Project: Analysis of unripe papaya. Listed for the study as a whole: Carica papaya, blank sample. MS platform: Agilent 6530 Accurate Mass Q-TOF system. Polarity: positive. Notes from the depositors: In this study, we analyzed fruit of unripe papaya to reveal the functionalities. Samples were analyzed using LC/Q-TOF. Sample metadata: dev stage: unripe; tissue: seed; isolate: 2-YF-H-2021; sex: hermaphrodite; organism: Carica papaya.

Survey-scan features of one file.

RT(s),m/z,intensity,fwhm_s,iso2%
1642,230.243,1.2e3,5,-
1643,164.078,1.2e3,13,-
1645,112.007,1.3e3,6,-
1648,240.131,1.2e3,7,-
1649,328.999,1.6e3,3,-
1650,228.193,1.5e3,7,-
1650,223.988,1.5e3,4,-
1651,393.282,3.5e3,5,-
1654,111.009,1.8e3,78,-
1657,256.225,1.5e3,14,-
1658,220.196,1.9e3,5,-
1658,241.175,1.2e3,4,-
1659,172.094,1.3e3,7,-
1659,250.233,1.3e3,4,-
1659,228.193,1.7e3,26,-
1659,89.059,1.2e3,7,-
1661,182.968,1.3e3,3,-
1663,114.090,1.9e3,48,-
1666,143.002,1.2e3,1,-
1666,541.271,1.6e3,5,-
1667,437.189,2.3e3,4,-
1667,453.162,3.1e3,5,-
1667,119.084,2.8e3,5,-
1667,460.258,1.4e3,2,-
1667,459.244,1.4e3,5,-
1667,281.137,1.4e3,5,-
1668,520.334,2.7e3,5,-
1668,112.006,1.6e3,31,-
1668,228.190,1.4e3,3,-
1675,480.305,2.2e3,5,-
1676,402.187,1.8e3,4,-
1676,237.181,1.5e3,7,-
1677,59.052,1.3e3,4,-
1679,130.128,1.4e3,4,-
1679,69.070,2.0e3,5,-
1680,285.154,2.9e3,7,-
1680,199.167,3.6e3,7,-
1680,286.154,1.3e3,3,-
1680,152.049,1.3e3,3,-
1681,478.290,2.7e3,5,-
1682,130.132,1.7e3,2,-
1682,387.177,1.3e3,5,-
1682,415.208,1.7e3,5,-
1685,194.116,1.6e3,8,-
1686,199.168,1.2e3,4,-
1691,240.130,1.3e3,10,-
1692,228.192,1.4e3,4,-
1692,270.166,1.2e3,3,-
1695,171.146,1.5e3,15,-
1696,152.035,1.3e3,4,-
1696,117.091,1.2e3,44,-
1699,923.007,2.2e3,1,-
1699,240.129,1.2e3,8,-
1700,168.052,1.7e3,2,-
1700,171.149,1.5e3,7,-
1700,240.134,1.2e3,4,-
1700,141.957,2.4e3,55,-
1701,59.051,1.3e3,2,-
1702,415.209,1.6e3,4,-
1702,127.024,2.9e3,3,-
1703,111.118,1.2e3,2,-
1706,107.070,1.2e3,17,-
1707,228.195,1.7e3,4,-
1707,343.327,1.2e3,5,-
1708,433.237,1.7e3,4,-
1708,446.249,2.5e3,6,-
1709,112.006,1.7e3,39,-
1711,128.022,1.2e3,14,-
1713,59.051,1.3e3,14,-
1716,182.968,1.2e3,3,-
1716,258.277,2.3e3,7,-
1718,172.097,1.2e3,5,-
1718,228.193,1.8e3,55,-
1718,301.130,1.3e3,6,-
1718,152.051,1.2e3,3,-
1718,129.126,2.3e3,7,-
1718,286.156,1.5e3,4,-
1723,223.987,1.2e3,5,-
1726,415.208,2.8e3,7,-
1726,446.250,1.3e3,6,-
1727,117.091,1.2e3,21,-
1727,223.987,1.2e3,5,-
1727,171.144,1.7e3,2,-
1728,237.113,1.3e3,5,-
1728,163.036,1.4e3,7,-
1730,223.985,1.4e3,2,-
1734,127.023,3.1e3,113,-
1734,537.299,2.3e3,6,-
1735,532.343,3.3e3,5,-
1735,353.266,2.3e3,6,-
1737,399.355,1.3e3,6,-
1737,172.098,1.3e3,25,-
1738,129.053,2.9e3,5,-
1738,223.987,1.6e3,16,-
1738,189.110,1.6e3,5,-
1738,195.104,1.5e3,5,-
1738,171.100,3.3e3,5,-
1738,111.042,1.6e3,5,-
1738,225.087,1.3e3,2,-
1739,171.142,1.7e3,4,-
1739,262.201,1.3e3,5,-
1740,228.194,1.6e3,20,-
1740,171.146,1.7e3,23,-
1741,215.162,1.3e3,7,-
1741,172.096,1.2e3,2,-
1745,240.130,1.2e3,7,-
1745,237.109,1.2e3,5,-
1748,302.230,1.5e3,25,-
1748,112.009,1.2e3,2,-
1749,270.168,1.3e3,4,-
1751,111.009,1.4e3,12,-
1753,237.181,1.6e3,7,-
1753,228.194,1.5e3,6,-
1754,298.083,1.2e3,3,-
1754,199.165,1.8e3,5,-
1754,281.048,1.8e3,5,-
1755,332.118,2.2e3,7,-
1755,315.091,2.5e3,5,-
1755,298.080,1.6e3,5,-
1756,353.209,1.2e3,6,-
1756,299.076,1.2e3,2,-
1758,522.352,3.5e3,5,-
1759,559.386,2.2e3,3,-
1759,559.390,1.7e3,4,-
1760,240.130,1.2e3,8,-
1760,414.223,1.6e3,6,-
1762,537.878,2.3e3,6,-
1763,270.169,1.3e3,8,-
1764,111.009,1.4e3,17,-
1765,171.146,1.7e3,11,-
1767,221.119,1.7e3,2,-
1767,59.052,1.3e3,15,-
1769,515.865,3.2e3,7,-
1769,200.199,2.6e3,6,-
1771,200.196,1.6e3,1,-
1771,117.091,1.3e3,20,-
1773,494.351,2.2e3,5,-
1774,417.236,1.5e3,13,-
1775,253.178,2.1e3,7,-
1775,435.247,1.5e3,8,-
1775,112.006,1.3e3,46,-
1777,172.098,1.2e3,2,-
1778,141.957,1.7e3,24,-
1778,240.130,1.2e3,12,-
1778,270.169,1.3e3,23,-
1779,472.340,2.3e3,7,-
1779,199.167,1.9e3,12,-
1780,228.193,1.7e3,30,-
1780,320.241,1.3e3,6,-
1782,142.999,1.2e3,23,-
1784,880.611,1.4e3,6,-
1784,440.811,1.5e3,6,-
1785,236.219,2.3e3,5,-
1786,304.296,1.7e3,22,-
1787,59.052,1.3e3,17,-
1789,284.184,2.4e3,5,-
1790,228.195,1.5e3,2,-
1790,270.166,1.2e3,3,-
1790,418.798,1.9e3,6,-
1790,197.094,1.6e3,4,-
1790,836.587,1.8e3,8,-
1791,428.315,3.0e3,5,-
1792,419.309,2.4e3,18,-
1793,199.168,1.3e3,2,-
1794,199.166,1.6e3,8,-
1796,396.785,2.1e3,7,-
1796,434.317,1.3e3,10,-
1799,270.170,1.4e3,16,-
1800,267.157,1.2e3,1,-
1800,383.284,3.3e3,7,-
1800,141.957,1.4e3,12,-
1801,199.167,1.4e3,8,-
1801,193.142,1.2e3,14,-
1801,279.157,1.3e3,8,-
1802,59.051,1.2e3,3,-
1802,437.368,1.4e3,5,-
1803,149.023,1.5e3,5,-
1803,172.095,1.4e3,13,-
1804,286.233,1.3e3,7,-
1805,237.183,1.2e3,6,-
1807,338.217,1.2e3,5,-
1807,355.226,1.3e3,6,-
1807,425.205,1.2e3,6,-
1808,228.194,1.9e3,42,-
1811,229.142,3.3e3,6,-
1812,386.193,1.4e3,6,-
1813,270.168,1.4e3,6,-
1813,405.297,2.6e3,5,-
1814,111.009,1.2e3,22,-
1814,117.090,1.4e3,28,-
1814,471.335,1.2e3,23,-
1818,405.797,1.2e3,5,-
1819,534.358,2.0e3,4,-
1820,59.052,1.5e3,17,-
1820,539.313,1.2e3,6,-
1821,427.311,1.6e3,17,-
1822,270.168,1.4e3,21,-
1822,304.296,1.2e3,11,-
1823,267.170,3.3e3,5,-
1825,573.436,3.1e3,3,-
